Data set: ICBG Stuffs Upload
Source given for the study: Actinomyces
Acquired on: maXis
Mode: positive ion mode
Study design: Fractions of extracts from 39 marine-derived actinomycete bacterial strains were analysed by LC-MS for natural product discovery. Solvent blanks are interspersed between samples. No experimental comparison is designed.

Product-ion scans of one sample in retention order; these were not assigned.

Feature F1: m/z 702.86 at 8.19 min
        mz        int
    226.95        999
    158.96        274
    362.92        129
    227.96        114
    698.97         94
    702.80         90
    159.97         84
    154.09         82
    323.16         82
    400.66         80
    647.76         80
    700.62         80
    249.11         79
    414.86         79
    447.31         75
    107.83         74
    603.52         74
    679.41         74

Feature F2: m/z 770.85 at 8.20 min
        mz        int
    226.95        999
    158.97        611
    362.94        314
    755.62        272
    373.25        199
    704.50        199
    767.80        192
    768.68        192
    230.92        189
    363.93        189
    144.75        178
    249.15        171
    376.33        171
    698.78        168
    415.28        164
    606.82        164
     90.98        157
    745.44        157

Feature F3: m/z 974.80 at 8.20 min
        mz        int
    226.95        999
    430.92        827
    158.96        287
    362.93        238
    434.27        196
    611.74        187
    541.77        184
    407.27        172
    864.73        166
    126.77        148
    147.07        148
    283.10        148
    294.96        148
    453.33        148
    431.94        145
    653.31        145
    432.99        142
    107.28        133

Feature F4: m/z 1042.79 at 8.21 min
        mz        int
    226.95        999
    430.91        472
    294.93        350
    800.75        285
    158.97        261
    227.96        261
    431.00        251
    499.90        251
    702.86        251
    281.13        241
    706.25        241
    137.06        236
    374.85        226
    382.26        226
    565.17        226
    634.86        217
    440.15        212
    498.90        212

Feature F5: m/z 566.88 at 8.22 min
        mz        int
    158.96        999
    226.95        346
    158.99        295
    362.85        214
    565.36        201
    158.31        185
    563.38        173
    305.85        170
    310.31        166
    334.86        166
    227.95        163
    382.35        157
    131.27        151
    220.93        145
    243.00        145
    256.56        145
    465.36        145
    565.25        145

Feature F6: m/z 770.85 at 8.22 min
        mz        int
    226.95        999
    158.96        629
    362.93        473
    330.88        190
    185.67        180
    399.24        176
    756.00        173
    294.93        170
    230.93        163
    219.18        160
    294.06        156
    617.46        156
    770.61        156
    771.15        156
    471.92        153
    452.18        150
    119.74        146
    265.26        146

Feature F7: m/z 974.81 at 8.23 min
        mz        int
    430.91        999
    226.95        940
    362.93        803
    498.89        411
    703.26        379
     47.18        333
    429.79        333
    175.15        320
    323.17        313
    173.64        307
    433.25        307
    293.88        300
    709.89        300
    906.84        287
    105.00        281
    363.94        281
     63.40        274
    268.54        274

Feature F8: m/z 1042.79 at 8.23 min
        mz        int
    226.95        999
    362.92        603
    430.91        473
    705.93        408
    173.61        396
    129.79        349
    566.89        343
    208.18        331
    226.85        319
    695.11        307
    182.48        301
    498.90        290
    600.76        290
   1042.75        290
    689.65        284
     79.60        278
    798.75        272
    659.80        266

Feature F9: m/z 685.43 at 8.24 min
        mz        int
    685.43        999
    226.95        408
    683.63        222
    506.98        209
    268.88        193
    345.24        190
    649.94        180
    179.24        177
    183.06        177
    683.37        173
    557.51        170
    683.43        170
    614.55        167
    531.38        157
    662.48        157
    240.91        154
    366.93        154
     50.01        151

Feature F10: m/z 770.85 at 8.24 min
        mz        int
    226.95        999
    158.97        616
    583.42        283
    763.57        283
    430.94        237
    492.85        233
    148.09        228
    421.30        228
    738.47        224
     82.22        219
    535.31        219
    227.12        214
    362.93        214
    770.65        214
    226.67        210
    227.96        210
    147.11        205
    519.40        205

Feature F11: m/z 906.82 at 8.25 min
        mz        int
    226.95        999
    362.93        803
    363.92        243
    148.55        212
    228.95        187
    430.92        187
    117.50        177
    294.94        168
    215.81        164
    237.14        158
    273.15        152
    123.26        149
    158.97        145
    852.74        145
    467.35        142
     90.99        139
    194.14        139
    272.59        139

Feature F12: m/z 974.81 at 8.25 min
        mz        int
    362.93        999
    226.96        908
    158.96        524
    430.91        469
    549.50        408
    250.92        372
    517.39        341
    112.63        335
    294.93        329
    363.93        329
     82.22        317
    298.92        317
     91.78        311
    929.72        311
    226.54        305
    402.83        305
    290.10        299
    971.63        292

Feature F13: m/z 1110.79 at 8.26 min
        mz        int
    226.95        999
    430.92        468
    362.92        459
     93.20        250
    158.97        241
    751.39        227
    226.99        219
   1043.65        219
   1049.60        219
    294.95        214
    430.89        214
    440.14        201
    729.76        201
    344.86        196
    536.66        196
    215.66        192
    454.35        192
    575.43        192

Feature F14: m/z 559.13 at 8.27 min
        mz        int
    559.12        999
    226.95        809
    222.90        612
    312.89        429
    358.24        394
    209.29        387
    302.90        380
    555.85        366
    155.07        352
    162.94        338
    140.08        331
    242.93        331
    315.17        331
    340.88        331
     96.05        324
    158.97        324
    287.20        324
    453.23        324

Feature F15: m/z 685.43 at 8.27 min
        mz        int
    685.44        999
    683.44        142
    685.54        142
    456.87        101
    666.68         99
    114.84         90
    627.56         87
    685.74         87
    298.91         82
    643.86         82
    197.07         80
    683.62         80
    308.90         79
    226.95         77
    683.57         77
    339.89         74
    419.34         74
    525.35         74

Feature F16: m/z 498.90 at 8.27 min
        mz        int
    158.96        999
    226.95        541
     97.28        444
    241.06        389
     98.06        361
    389.24        354
    395.78        354
    338.95        347
    429.36        319
    453.10        312
     90.98        305
    304.79        305
     61.79        291
    242.85        291
    467.82        284
    497.31        284
    158.29        270
    386.15        264

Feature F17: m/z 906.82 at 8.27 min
        mz        int
    226.95        999
    362.92        392
    158.96        292
    430.91        242
    634.88        197
    120.35        156
    387.23        156
    106.95        153
    544.36        153
    228.96        147
    679.75        144
    773.64        144
    647.59        141
    289.07        133
    294.95        133
    147.37        130
    181.72        130
    227.96        130

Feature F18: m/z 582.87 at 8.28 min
        mz        int
    582.88        999
    580.75        834
    312.89        692
    222.90        593
    467.29        560
    550.28        560
     87.34        549
    402.86        505
    459.56        494
    543.36        494
    135.01        483
    162.94        483
    515.25        472
    158.97        450
    226.95        450
    262.89        450
    486.33        450
    237.15        439

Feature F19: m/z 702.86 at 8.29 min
        mz        int
    158.96        999
    226.95        917
    228.96        273
    227.96        214
    424.99        214
    702.74        214
    280.92        194
     69.06        177
    216.99        174
    324.95        171
    357.29        171
    366.89        171
    158.99        161
    237.15        155
    104.96        151
    604.43        148
    699.51        148
    361.21        141

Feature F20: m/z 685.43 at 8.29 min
        mz        int
    685.44        999
    664.79        138
    342.97        131
    683.16        127
    494.75        122
    405.30        116
    389.23        114
    298.91        105
    444.35        101
    578.81        101
    639.77        101
    648.94        101
    346.24         98
    586.45         98
    191.75         96
    317.19         96
    615.56         96
    685.63         94

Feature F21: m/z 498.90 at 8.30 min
        mz        int
    158.96        999
    226.95        788
    398.23        408
    107.22        387
    118.69        380
    161.01        366
    322.87        366
    315.23        345
    351.14        345
    498.97        345
    393.91        324
    235.12        317
    303.12        302
    457.32        295
    496.32        295
    184.43        289
    497.23        289
    359.21        274

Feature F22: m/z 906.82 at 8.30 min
        mz        int
    226.95        999
    362.92        688
    430.91        500
    158.96        492
    227.95        330
    294.94        311
    400.90        219
    531.49        215
    695.24        215
    325.16        204
    874.59        196
    727.83        181
    438.20        177
    246.08        173
    288.92        173
    498.36        173
    445.80        169
    904.10        165

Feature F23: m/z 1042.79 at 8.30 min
        mz        int
    226.95        999
    430.91        487
    362.92        420
    498.91        333
    728.77        328
    770.24        307
    584.28        302
    373.30        287
    318.87        277
    760.77        271
    637.85        266
     98.80        261
    628.32        256
    377.29        251
    424.27        251
    707.49        246
    158.96        241
    432.00        236

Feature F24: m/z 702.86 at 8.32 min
        mz        int
    226.95        999
    158.96        655
     46.46        153
    362.91        151
    275.20        141
    419.26        136
    496.33        136
    137.06        124
    294.94        124
    301.12        124
    684.74        117
    384.80        115
    432.92        112
    672.44        112
    130.87        105
    632.45        103
    228.97        100
    276.12        100

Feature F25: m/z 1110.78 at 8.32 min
        mz        int
    226.95        999
    430.91        622
    362.93        306
    702.87        300
    468.06        295
    697.68        295
    815.03        295
    634.89        289
    298.92        279
    792.67        279
    503.28        273
    561.48        273
    566.91        273
    363.92        268
    873.71        262
    770.23        257
    453.90        246
    352.88        240

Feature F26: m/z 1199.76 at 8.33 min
        mz        int
   1199.79        999
   1199.75        778
    226.95        302
    244.94        288
    174.93        250
    158.96        245
    259.12        245
    588.81        236
    109.05        231
   1155.25        226
    775.52        221
    325.54        217
    827.50        217
    447.36        207
    233.13        203
    439.87        203
    559.78        198
    893.22        198

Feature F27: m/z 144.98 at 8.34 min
        mz        int
    121.97        999
    103.74        404
    145.08        393
    103.33        372
    123.97        351
    131.97        276
    105.95        266
    133.97        255
    134.47        223
    129.82         53

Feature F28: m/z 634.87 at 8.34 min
        mz        int
    226.95        999
    158.96        428
    634.92        219
    332.19        173
    165.82        160
    632.58        160
    269.90        157
    106.95        153
    406.89        153
    322.87        150
    564.85        150
    597.39        150
    598.90        150
    250.14        147
    583.36        147
    634.75        144
     53.61        140
    216.44        140

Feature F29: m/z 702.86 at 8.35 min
        mz        int
    226.95        999
    158.97        430
    227.96        180
    371.15        111
    632.43        108
    583.42        104
    158.99        102
    700.01        102
    122.91         93
     90.98         91
    228.96         89
    518.37         89
    333.23         87
    631.40         87
    700.97         87
     85.55         86
    127.52         86
    319.23         86

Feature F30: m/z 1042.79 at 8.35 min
        mz        int
    362.93        999
    226.95        854
    430.92        465
    158.96        407
    498.90        354
    362.97        337
    828.15        337
    379.17        320
    769.68        320
    774.87        296
    407.26        290
    107.07        285
    236.15        285
    388.88        285
    341.02        273
    251.12        267
    270.99        267
    748.31        267

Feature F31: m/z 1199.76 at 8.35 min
        mz        int
   1199.77        999
    226.95        603
    976.53        421
    158.96        402
    788.78        396
    926.23        339
     64.73        333
    660.76        314
    727.91        314
    493.11        289
    290.25        283
    479.28        283
    524.80        283
    589.28        283
    301.22        276
    666.75        276
    940.32        270
    102.37        264

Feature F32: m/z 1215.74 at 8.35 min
        mz        int
   1215.72        999
    158.97        484
    226.95        343
   1215.85        328
    879.89        291
   1032.04        260
    963.82        255
    902.70        250
    934.21        250
    240.98        245
    793.80        239
   1212.74        239
    200.12        234
    869.73        229
    549.97        224
    586.49        224
   1082.56        224
   1130.51        219

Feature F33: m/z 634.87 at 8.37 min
        mz        int
    226.95        999
    158.96        518
    634.93        268
     57.16        250
    158.60        216
    159.19        198
    301.21        198
    463.27        198
    590.43        194
    634.76        194
    308.68        190
    634.96        183
    632.46        179
    270.13        175
    488.28        175
     90.98        171
    349.16        171
    227.95        160

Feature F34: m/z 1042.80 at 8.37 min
        mz        int
    226.95        999
    430.91        333
    158.96        283
    362.93        268
    685.44        264
    498.89        234
    364.91        222
    331.26        214
    566.91        210
    619.16        210
    903.14        210
    769.54        203
    190.50        195
    106.91        180
    493.24        180
    371.18        176
    366.18        172
    695.25        172

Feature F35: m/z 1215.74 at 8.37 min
        mz        int
   1215.78        999
    226.95        790
   1215.73        736
    896.82        681
    685.93        500
    270.99        445
    739.57        436
   1204.72        436
    897.70        427
    670.53        418
    910.04        418
   1107.38        418
     45.72        409
    978.27        409
   1012.87        409
    483.20        400
    954.67        400
    355.06        390

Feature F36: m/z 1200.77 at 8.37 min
        mz        int
   1200.79        999
    158.96        688
    904.55        556
     48.53        490
    226.95        490
    686.73        481
     55.81        462
    570.81        452
    662.52        452
    861.73        424
    893.02        405
    226.98        396
    997.54        396
    565.25        386
    586.56        386
    747.50        386
    801.78        386
   1104.25        386

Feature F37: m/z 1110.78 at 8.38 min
        mz        int
    226.95        999
    362.92        440
    430.91        356
    158.97        352
   1065.20        264
    168.13        260
    566.89        256
    788.71        220
    133.11        216
    227.95        212
    796.72        208
    843.23        204
    806.65        196
    620.77        192
   1004.17        192
    906.64        188
    430.99        184
    271.99        180

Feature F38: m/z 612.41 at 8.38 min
        mz        int
    612.41        999
    262.93        316
    355.08        316
    255.23        305
    162.94        288
    609.75        288
    570.77        271
    184.89        265
    202.95        265
    191.20        260
    510.33        260
    139.07        254
    610.42        254
    239.11        237
    257.03        237
    570.42        237
    133.03        231
    203.06        231

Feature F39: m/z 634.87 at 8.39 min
        mz        int
    158.96        999
    226.95        939
    634.92        389
    634.48        380
    226.90        255
    366.25        234
    611.41        234
    180.55        225
    303.24        225
    629.09        221
    634.75        221
    235.10        208
    350.82        208
    610.39        208
    598.92        203
    246.90        195
    407.31        195
    611.72        195

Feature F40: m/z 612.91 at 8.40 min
        mz        int
    612.91        999
    610.06        502
    301.21        429
    193.09        356
    591.05        344
    275.17        305
    611.41        299
    183.01        293
    610.40        277
    590.07        260
     97.10        254
    612.54        248
    283.27        237
    539.83        237
     99.68        226
    543.29        226
    610.45        226
    266.99        220

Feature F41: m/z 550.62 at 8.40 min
        mz        int
    550.64        999
    131.17        379
    481.38        335
    298.34        313
    355.30        302
    548.38        280
    259.03        230
    374.24        230
    144.00        220
    292.66        214
    353.43        214
    109.10        209
    309.18        209
    403.20        209
    443.37        209
    375.25        203
    548.69        198
    134.87        192

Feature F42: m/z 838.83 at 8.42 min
        mz        int
    226.95        999
    362.93        300
    158.96        179
    838.75        176
    358.14        163
    437.19        158
    294.94        155
     53.95        152
    219.06        137
    738.50        137
    818.83        137
    322.67        134
    363.96        129
    205.13        121
    242.94        121
    430.97        121
    835.54        121
    177.05        118

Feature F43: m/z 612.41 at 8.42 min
        mz        int
    612.42        999
    609.33        179
    612.11        163
    321.18        152
    121.06        146
    315.18        136
    262.91        133
    150.91        130
    151.04        130
    164.64        130
    203.18        120
    135.00        117
    505.49        117
    571.48        117
    612.48        117
    248.17        115
    331.24        109
    609.38        109

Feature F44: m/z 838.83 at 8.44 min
        mz        int
    226.95        999
    158.96        355
    362.93        218
     72.73        182
    499.91        160
    489.41        154
    497.00        145
    765.49        145
    272.97        143
    431.90        137
    835.54        129
    836.54        129
    294.93        126
    531.47        126
    838.50        126
    498.91        123
    754.77        123
    106.11        120

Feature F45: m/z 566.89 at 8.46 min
        mz        int
    158.97        999
    226.95        950
    261.13        188
    564.39        175
    564.88        148
    265.18        141
    420.82        126
    533.58        117
     90.99        113
    177.09        113
    235.14        104
    263.85        102
    280.90        102
    157.02         99
    165.08         97
    227.00         97
    228.96         95
    269.09         93

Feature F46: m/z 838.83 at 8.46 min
        mz        int
    226.95        999
    362.93        350
    158.96        331
    228.96        114
    498.90        105
    430.91        103
    149.17         85
     62.54         81
     88.02         81
    123.03         78
    591.98         76
    431.97         73
    838.60         72
    228.13         70
    838.67         69
     64.34         67
    119.68         67
    170.09         67

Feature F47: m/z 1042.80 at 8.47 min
        mz        int
    226.95        999
    362.92        885
    430.91        613
    498.91        327
    294.94        295
    227.00        272
    430.77        250
     45.97        241
     78.05        241
    109.03        236
    437.20        232
   1035.68        227
    227.97        213
    651.75        213
    158.97        195
    639.68        191
    179.08        186
    427.30        186

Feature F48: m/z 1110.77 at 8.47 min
        mz        int
    226.95        999
    430.91        879
    430.91        861
    499.91        401
    362.93        383
    474.19        341
    557.69        335
    226.99        329
    507.81        323
    301.21        305
    437.20        299
   1106.39        299
    159.51        281
    227.95        281
    524.87        281
    230.92        275
    770.88        275
    802.30        263

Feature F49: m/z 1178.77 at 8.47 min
        mz        int
    226.95        999
    686.46        684
    498.90        594
    362.93        558
    267.09        495
    852.03        486
    387.22        468
    363.96        459
    108.12        450
    343.21        441
    897.42        414
    581.35        405
    702.88        405
    158.96        396
    634.79        396
    244.97        387
    430.92        378
    430.97        369

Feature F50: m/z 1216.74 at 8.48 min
        mz        int
    226.95        999
   1216.74        824
     82.12        533
    369.20        449
    687.45        449
    782.88        449
   1164.75        433
   1105.20        425
    171.64        399
   1008.78        391
    229.87        383
   1145.77        383
     77.87        341
    244.93        341
    430.93        341
    442.79        341
    563.34        341
    437.20        333

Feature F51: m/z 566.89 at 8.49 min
        mz        int
    226.95        999
    158.96        892
    563.83        296
    169.26        271
     88.79        242
     90.97        238
    176.97        223
    148.51        209
    298.91        204
    207.13        199
    135.09        194
    390.85        189
    566.64        189
    225.18        184
    301.21        184
    353.19        184
    564.38        184
    564.34        179

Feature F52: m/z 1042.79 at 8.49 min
        mz        int
    226.95        999
    362.93        303
    430.91        268
    294.94        253
    158.96        231
   1040.85        169
    204.44        142
    432.92        139
    169.58        134
    164.03        132
    182.78        129
    500.95        129
    775.64        122
    498.88        119
    349.67        112
    363.04        112
    431.92        112
    637.56        112

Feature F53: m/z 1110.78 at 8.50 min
        mz        int
    362.93        999
    226.96        846
    430.91        824
    158.96        583
    227.96        539
    712.19        467
    216.92        408
    634.88        394
    810.44        387
    569.51        365
    498.89        357
    267.57        350
    184.89        343
    596.79        328
    303.20        321
    363.91        314
    400.80        306
    163.04        299

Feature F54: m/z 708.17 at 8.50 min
        mz        int
    158.96        999
    708.17        870
    302.88        469
    589.01        454
    686.78        424
    706.50        424
    311.30        416
    617.44        416
     90.98        409
    429.10        409
    298.91        401
    662.23        401
    187.16        394
    312.87        394
    646.80        379
    243.94        371
    704.14        371
    165.12        356

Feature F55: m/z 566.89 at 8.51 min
        mz        int
    158.96        999
    226.95        444
    144.93        281
    298.92        220
     97.11        199
    140.96        175
    162.94        166
    161.02        145
     71.79        142
    565.28        142
    563.38        139
     87.50        136
     99.04        133
    126.62        133
    222.91        133
    107.97        130
    230.93        127
    161.13        124

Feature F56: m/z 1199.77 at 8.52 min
        mz        int
   1199.77        999
    922.57        321
    226.95        296
    158.78        261
    925.85        261
    899.72        206
    860.83        201
    362.92        193
    185.50        189
    657.32        189
   1199.98        189
    430.94        184
    543.50        184
   1016.81        184
    311.93        180
    315.23        180
    439.79        180
    624.82        180

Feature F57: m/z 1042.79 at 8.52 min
        mz        int
    226.95        999
    430.92        605
    362.92        355
    158.97        280
    498.90        208
    294.94        179
    226.68        172
    543.37        163
    249.97        160
    634.20        160
    685.42        160
    864.52        160
    223.15        153
    227.96        150
    237.90        150
    687.55        150
    500.91        143
   1035.24        143

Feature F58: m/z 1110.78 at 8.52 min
        mz        int
    226.95        999
    362.92        589
    430.91        383
    498.92        310
    566.89        267
    228.96        217
    377.11        186
    111.52        178
    255.99        178
    106.70        174
    539.96        174
    635.66        174
    769.78        166
    752.70        163
    315.00        155
    439.16        151
    523.42        151
    601.37        151

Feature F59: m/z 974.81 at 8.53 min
        mz        int
    226.95        999
    430.91        698
    158.96        548
    362.92        421
    294.95        289
    974.82        223
    498.90        211
    866.71        180
    219.85        178
    598.84        171
    140.31        153
    175.15        153
    117.28        147
    369.15        147
    434.90        147
    359.16        141
    431.92        138
    636.84        138

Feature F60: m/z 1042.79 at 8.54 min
        mz        int
    226.95        999
    362.93        838
    498.90        606
    430.91        595
    227.96        450
    736.29        381
    212.60        358
    502.89        358
    302.22        335
    137.02        323
    633.17        300
     60.18        294
    158.96        283
    573.37        271
     90.97        266
    685.42        266
    201.03        260
    386.86        260

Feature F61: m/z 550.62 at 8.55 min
        mz        int
    550.62        999
    530.36        366
    298.34        346
    306.22        346
    550.32        333
    133.08        327
    305.25        327
    547.42        300
    404.29        294
    113.67        287
    266.19        287
    430.30        287
    334.29        281
    132.99        274
    473.53        274
    487.32        268
     45.60        261
    298.41        261

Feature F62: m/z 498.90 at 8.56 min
        mz        int
    158.96        999
    226.95        626
     87.60        360
    108.09        348
     90.98        316
    167.56        316
    307.18        316
    347.19        316
    232.84        291
    401.32        285
    496.35        285
    235.14        278
    144.92        266
    163.94        266
    180.96        266
    162.94        259
    230.92        259
    432.36        259

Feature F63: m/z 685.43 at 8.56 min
        mz        int
    685.43        999
    685.55        249
    226.95        210
    669.95        210
    683.16        198
    685.52        168
    332.91        162
    547.07        162
    683.11        159
    481.85        156
    650.95        156
    670.45        156
    475.32        153
    665.16        153
    230.93        150
    447.38        150
    452.82        147
    644.20        144

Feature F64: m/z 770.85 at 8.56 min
        mz        int
    226.95        999
    158.96        246
    362.93        239
    294.95        137
    227.96        132
    767.70        111
    226.77        100
    430.91        100
     90.98         97
    459.30         90
     70.12         88
    162.94         88
    242.92         88
    147.46         86
    461.31         84
    228.97         83
    267.16         83
    566.28         81

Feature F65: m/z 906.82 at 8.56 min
        mz        int
    226.95        999
    430.92        562
    362.93        516
    158.96        211
    135.00        189
    498.89        154
    776.73        151
    610.41        145
    680.94        140
    122.06        137
    181.24        137
    230.93        135
    903.60        135
    137.06        132
    227.95        132
     82.10        129
    298.92        129
    387.09        129

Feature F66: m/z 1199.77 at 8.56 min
        mz        int
   1199.77        999
    226.96        260
    564.27        238
    760.81        224
    158.96        189
    598.31        189
    524.93        179
   1066.91        179
    403.96        175
    799.03        175
    456.84        172
    616.79        172
    422.90        158
    317.21        154
    589.42        151
    520.32        147
    528.47        147
    680.90        147

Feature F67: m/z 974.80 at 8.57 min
        mz        int
    226.95        999
    158.96        488
    430.91        392
    362.92        374
    363.93        275
    498.90        180
    450.86        168
    123.68        165
    175.04        165
    671.50        165
    190.26        159
    230.93        159
    319.24        153
    624.80        153
    172.04        150
     90.98        147
    291.74        147
    573.18        147

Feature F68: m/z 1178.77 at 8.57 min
        mz        int
    226.95        999
    362.93        908
    430.91        548
    158.96        470
    637.92        353
    605.49        346
     45.94        327
    845.25        320
   1061.46        320
    227.71        313
    770.87        313
    364.94        300
    604.40        300
     67.24        287
    420.88        287
    903.87        287
    515.92        281
    243.94        274

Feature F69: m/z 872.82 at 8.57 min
        mz        int
    226.95        999
    807.51        379
    123.04        310
    437.16        310
    145.77        299
    249.12        294
    769.02        278
    373.04        272
    441.32        272
    483.50        256
    803.03        256
    190.58        246
    420.83        246
    333.89        240
    393.15        240
    827.74        240
    265.18        235
    635.84        235

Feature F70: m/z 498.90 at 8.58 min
        mz        int
    158.96        999
     90.98        514
    226.95        419
    107.27        279
    496.84        279
     51.43        273
    146.30        273
    457.29        273
    496.32        273
    176.97        262
    144.93        246
    297.12        240
    164.15        234
    238.88        234
    182.90        229
    207.09        229
    230.93        229
    249.17        223

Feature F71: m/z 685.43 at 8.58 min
        mz        int
    685.43        999
    683.57        228
    685.51        214
    162.94        210
    226.96        207
    683.39        207
    683.63        203
    685.60        200
    682.80        193
    462.29        182
    685.57        182
    532.85        179
    646.91        175
    177.10        168
    587.27        168
    347.16        161
    508.02        161
    661.42        161

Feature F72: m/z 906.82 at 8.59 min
        mz        int
    226.95        999
    362.93        340
    430.91        332
    158.96        211
    227.95        198
    159.00        146
    904.60        139
    353.06        136
    243.13        134
    526.24        134
    159.89        131
    198.60        129
    354.20        129
    675.49        126
     63.77        124
     95.04        124
    141.15        124
    665.54        124

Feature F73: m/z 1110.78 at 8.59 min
        mz        int
    226.95        999
    430.91        431
    634.88        331
    362.93        297
    312.02        263
    363.93        237
    158.99        233
    445.34        233
    826.74        228
    636.25        220
    226.55        215
    415.15        215
    222.78        211
    379.91        211
    468.97        198
     81.22        194
    731.30        194
    123.05        190

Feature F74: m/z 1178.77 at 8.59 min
        mz        int
    362.92        999
    226.95        367
    430.92        280
    939.63        245
    702.85        237
    770.84        233
    298.96        221
    181.29        209
    158.97        197
    432.93        197
   1142.77        197
    695.76        194
    745.94        194
    213.12        186
    566.90        182
     86.79        178
    556.81        178
    634.86        174
